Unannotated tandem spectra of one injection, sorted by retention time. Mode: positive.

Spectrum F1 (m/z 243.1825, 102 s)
mz,intensity
102.091,999
123.115,331
81.069,215
84.081,166
128.107,85

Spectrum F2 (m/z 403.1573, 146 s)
mz,intensity
403.156,999
110.068,110
129.100,74
251.149,73
337.199,47

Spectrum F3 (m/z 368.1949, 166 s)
mz,intensity
368.194,999
283.143,136
176.106,81
297.487,30

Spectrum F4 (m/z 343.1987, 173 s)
mz,intensity
202.106,999
145.049,638
123.117,215
203.110,113
102.090,89
143.094,73
228.119,71
243.147,66
99.042,59
162.075,56
101.022,54
324.219,48
146.050,38
81.069,38
341.238,37
84.082,35

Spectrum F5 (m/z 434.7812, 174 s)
mz,intensity
202.107,999
102.091,279
123.115,209
145.048,160
110.072,111
434.779,86
203.110,84
284.189,78
129.102,77
84.082,69
173.129,69
402.217,63
166.157,56
331.214,50
103.095,49
228.120,47

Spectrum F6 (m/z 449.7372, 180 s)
mz,intensity
120.080,999
446.259,217
248.162,216
191.118,120
181.098,110
447.179,92
147.112,78
130.087,72
207.111,69
199.109,67
129.104,65
171.112,62
282.145,60
121.082,59
359.193,59
428.259,55
370.886,55
192.123,52

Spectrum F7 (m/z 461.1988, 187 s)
mz,intensity
461.199,999
459.185,158
459.103,13
120.080,8

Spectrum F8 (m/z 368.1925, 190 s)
mz,intensity
368.194,999
283.142,133
202.104,54
145.051,34

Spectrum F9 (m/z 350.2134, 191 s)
mz,intensity
202.110,999
145.052,488
123.119,271
216.126,185
102.093,112
203.112,92
99.045,81
81.073,75
159.068,72
324.220,70
228.126,69
84.084,61
243.146,52
101.026,52
115.039,46
124.121,42
143.094,38
162.079,33

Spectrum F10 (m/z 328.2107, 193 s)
mz,intensity
202.112,999
145.053,622
123.120,316
216.128,256
159.070,122
203.114,111
99.047,91
324.225,90
102.094,81
81.073,80
84.082,72
245.157,67
228.129,57
101.028,54
143.095,53
198.152,50
95.090,49
100.079,41

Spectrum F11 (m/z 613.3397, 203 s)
mz,intensity
613.339,999
611.301,70
199.178,49
129.102,47
120.077,47
136.076,43
290.162,41

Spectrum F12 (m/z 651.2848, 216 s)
mz,intensity
651.284,999
649.266,273
187.105,44
129.103,35
70.067,34

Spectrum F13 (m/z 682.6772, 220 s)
mz,intensity
120.080,999
235.106,525
263.103,456
207.113,257
228.097,188
350.131,185
86.097,180
616.378,179
217.097,179
121.085,131
129.100,130
236.112,108
332.129,101
201.120,101
320.123,101
354.181,95
404.179,93
680.390,92

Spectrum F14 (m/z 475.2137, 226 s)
mz,intensity
475.214,999
102.091,293
403.193,149
473.284,130
123.117,99
404.197,58
202.109,39

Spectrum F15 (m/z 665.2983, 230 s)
mz,intensity
665.301,999
663.283,357
129.100,88
136.075,76
159.090,53
355.044,47
385.047,45
622.023,34
333.065,33
110.074,31
311.080,27
84.079,27
324.188,25
129.077,24
226.123,24
228.128,24

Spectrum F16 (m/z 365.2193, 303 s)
mz,intensity
365.219,999
195.112,103
112.074,60
363.207,43
197.136,39

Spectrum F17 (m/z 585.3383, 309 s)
mz,intensity
216.123,999
371.218,319
585.340,247
123.117,234
202.108,168
217.125,123
159.064,110
242.139,69
324.217,43

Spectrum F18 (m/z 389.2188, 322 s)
mz,intensity
389.219,999

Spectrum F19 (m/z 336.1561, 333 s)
mz,intensity
136.051,999
124.112,543
138.049,376
123.118,137
242.136,61
137.056,52
81.067,45
331.214,40
125.115,39
162.068,31

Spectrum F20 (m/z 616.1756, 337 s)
mz,intensity
616.176,999
557.164,242
558.165,87
614.180,81
559.169,17
556.175,13
555.166,12
543.141,9
498.157,8
560.174,8
557.075,7

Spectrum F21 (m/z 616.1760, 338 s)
mz,intensity
616.176,999
557.162,323
558.166,114
614.180,70
555.168,20
559.169,19
498.150,13
556.173,9
543.153,8

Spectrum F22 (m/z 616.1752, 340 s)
mz,intensity
616.176,999
557.162,334
558.165,130
614.179,77
555.167,21
559.169,21
498.149,15
556.171,8

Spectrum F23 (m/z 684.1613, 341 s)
mz,intensity
656.167,999
437.194,449
657.170,417
521.139,406
594.169,392
595.171,222
522.144,186
438.195,175
612.179,140
658.171,117
579.147,91
638.159,83
613.190,75
539.153,70
646.149,67
498.153,60
648.154,54
654.165,52

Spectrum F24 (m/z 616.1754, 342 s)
mz,intensity
616.176,999
557.162,336
558.165,127
614.179,68
559.167,26
555.167,20
498.148,14
556.169,9
543.147,8

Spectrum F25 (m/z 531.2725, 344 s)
mz,intensity
119.085,999
133.064,165
120.088,103
263.127,103
135.079,56
129.053,21
107.085,21

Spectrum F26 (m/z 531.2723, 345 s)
mz,intensity
119.085,999
133.064,155
120.088,111
263.126,87
135.079,57
129.054,21
91.054,20
111.043,20
107.085,20

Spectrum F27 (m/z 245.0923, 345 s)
mz,intensity
135.079,999
107.085,949
123.038,674
98.975,434
132.043,417
119.086,408
110.975,358
128.982,356
91.053,235
181.068,223
116.984,203
146.995,203
105.069,195
133.064,191
155.001,180
119.057,164
143.000,152
161.013,152

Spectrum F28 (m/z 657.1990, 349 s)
mz,intensity
616.174,999
617.179,447
557.162,104
618.179,88
614.177,84
558.165,45
615.183,30

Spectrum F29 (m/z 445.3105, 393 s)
mz,intensity
445.311,999
437.188,30
85.028,27
443.201,26
144.101,19
119.085,17
131.084,17
121.101,17
81.071,13
419.176,12

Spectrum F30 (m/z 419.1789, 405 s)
mz,intensity
419.178,999
321.140,182
221.052,95
359.185,81
146.980,77
285.109,68
341.173,46
351.179,24
377.195,23
164.990,21
119.085,20
357.146,19
156.081,19

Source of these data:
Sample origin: Mus musculus
Acquired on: impact
Preparation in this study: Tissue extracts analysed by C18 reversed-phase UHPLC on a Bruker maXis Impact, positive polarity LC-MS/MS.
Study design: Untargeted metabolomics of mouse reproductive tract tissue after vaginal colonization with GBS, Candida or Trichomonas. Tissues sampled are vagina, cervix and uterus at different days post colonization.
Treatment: Candida colonization
Method: C18 RP-UHPLC positive maXis Impact
Material: cervix
Keywords: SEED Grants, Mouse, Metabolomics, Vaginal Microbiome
